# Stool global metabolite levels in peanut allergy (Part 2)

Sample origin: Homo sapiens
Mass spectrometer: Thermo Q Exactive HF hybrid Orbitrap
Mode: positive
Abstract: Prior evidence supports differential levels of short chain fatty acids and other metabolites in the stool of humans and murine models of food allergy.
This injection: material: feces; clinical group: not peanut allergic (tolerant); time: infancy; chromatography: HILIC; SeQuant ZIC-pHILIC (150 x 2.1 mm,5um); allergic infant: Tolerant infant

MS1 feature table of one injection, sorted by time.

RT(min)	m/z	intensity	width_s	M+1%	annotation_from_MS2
3.85	192.0770	8.2e5	17	-
3.90	152.0370	7.8e5	15	-
3.90	839.5633	7.5e5	49	68
3.93	152.0707	1.8e8	13	8	C8H10NO2+
3.93	110.0605	1.5e6	11	-
3.96	100.0580	2.3e6	5	-
3.96	839.5658	7.3e5	20	61
3.99	100.0934	1.4e6	7	-
4.01	300.3417	3.5e6	13	-
4.01	212.0953	1.1e6	8	-
4.01	100.1123	6.0e5	10	-
4.04	251.1389	8.3e6	10	9
4.04	100.0942	5.2e6	8	-
4.04	100.0580	4.9e6	10	-
4.04	372.1507	2.8e6	12	-
4.04	99.8386	9.3e5	27	-
4.04	252.1414	7.6e5	13	-
4.04	100.3147	7.5e5	27	-
4.07	141.1026	2.1e6	18	-
4.07	508.3654	1.2e6	10	40
4.07	235.1801	1.0e6	26	-	C14H23N2O+
4.10	101.0733	2.0e6	23	-
4.10	100.0399	8.2e5	13	-
4.10	168.1233	6.8e5	12	-
4.12	100.0945	6.1e6	12	-
4.12	355.2639	1.7e6	12	-
4.12	508.3610	1.5e6	19	31
4.12	199.1956	1.4e6	14	7
4.12	200.1410	9.2e5	15	-
4.12	100.0645	8.2e5	6	-
4.15	199.1441	3.4e8	18	10
4.15	100.1127	7.3e5	22	-
4.15	151.0971	6.5e5	18	-
4.15	100.0906	5.4e5	21	-
4.18	100.0762	1.0e9	25	7
4.18	199.0944	1.4e6	12	-
4.18	175.0865	5.5e5	10	-
4.21	100.0585	4.7e6	11	8
4.21	100.1119	6.9e5	13	-
4.21	100.3138	5.6e5	25	-
4.21	99.8395	5.6e5	24	-
4.23	100.0938	5.2e6	8	8
4.23	100.0576	4.9e6	8	8
4.23	217.1548	1.1e6	6	-
4.23	199.0922	9.6e5	14	-
4.23	151.0968	5.6e5	21	-
4.26	100.0944	5.5e6	6	7
4.26	168.1235	6.4e5	12	-
4.28	100.0402	6.9e5	13	-
4.31	168.1135	3.1e6	29	8
4.31	100.0583	1.0e6	6	-
4.33	100.0581	3.8e6	8	-
4.33	100.0865	8.0e5	13	-
4.36	100.0946	3.5e6	9	-
4.36	373.2749	9.9e5	13	-
4.40	373.1524	7.9e5	29	25
4.45	337.1115	9.1e5	42	15
4.47	372.1502	1.3e7	19	5
4.47	118.0866	1.3e7	18	1
4.47	337.1140	9.4e5	35	14
4.50	217.1552	1.4e6	15	-
4.52	194.0927	3.7e6	16	4	C9H12N3O2+
4.56	131.0818	1.6e7	16	2
4.56	89.0716	6.6e6	16	2
4.56	377.1051	4.0e6	27	-
4.56	88.0764	1.4e6	16	-
4.58	159.1132	8.5e5	20	6
4.64	190.0501	1.3e7	27	6
4.64	144.9824	2.4e6	17	2
4.64	140.0345	1.8e6	20	4
4.64	192.0692	9.2e5	19	4	C7H14NO3S+
4.64	127.0507	9.1e5	14	-
4.64	135.1020	6.7e5	34	-
4.64	98.0607	6.6e5	14	-
4.67	180.1022	2.0e6	17	5	C10H14NO2+
4.71	146.9807	7.2e5	17	-
4.80	127.0507	5.9e5	5	-
4.89	154.0976	3.1e7	24	8	N-Acetylhistamine, C7H11N3O [M+H]+
4.91	160.0970	3.6e6	24	-
4.91	174.1128	2.8e6	34	4
4.91	95.0610	6.2e5	21	-
4.93	172.0971	2.4e6	33	4
4.95	148.0970	2.5e6	21	3
5.00	153.0661	6.1e7	23	8
5.00	69.0455	5.1e6	13	3
5.04	203.1393	5.2e6	45	-
5.06	156.0657	1.8e6	26	-
5.09	114.0918	1.4e6	113	-
5.16	318.1451	3.4e6	17	6
5.16	116.0711	2.8e6	18	-
5.16	263.0765	1.7e6	25	-	C10H15O8+
5.16	301.1184	1.2e6	17	9
5.26	298.1135	1.2e7	33	-	C10H20NO9+
5.26	303.0688	3.5e6	28	4
5.26	202.1805	2.2e6	27	6
5.26	233.1500	1.9e6	34	5
5.26	140.0821	1.5e6	16	-
5.26	234.1340	9.1e5	28	-
5.28	151.0617	4.6e6	18	3
5.28	186.0765	1.4e6	28	-
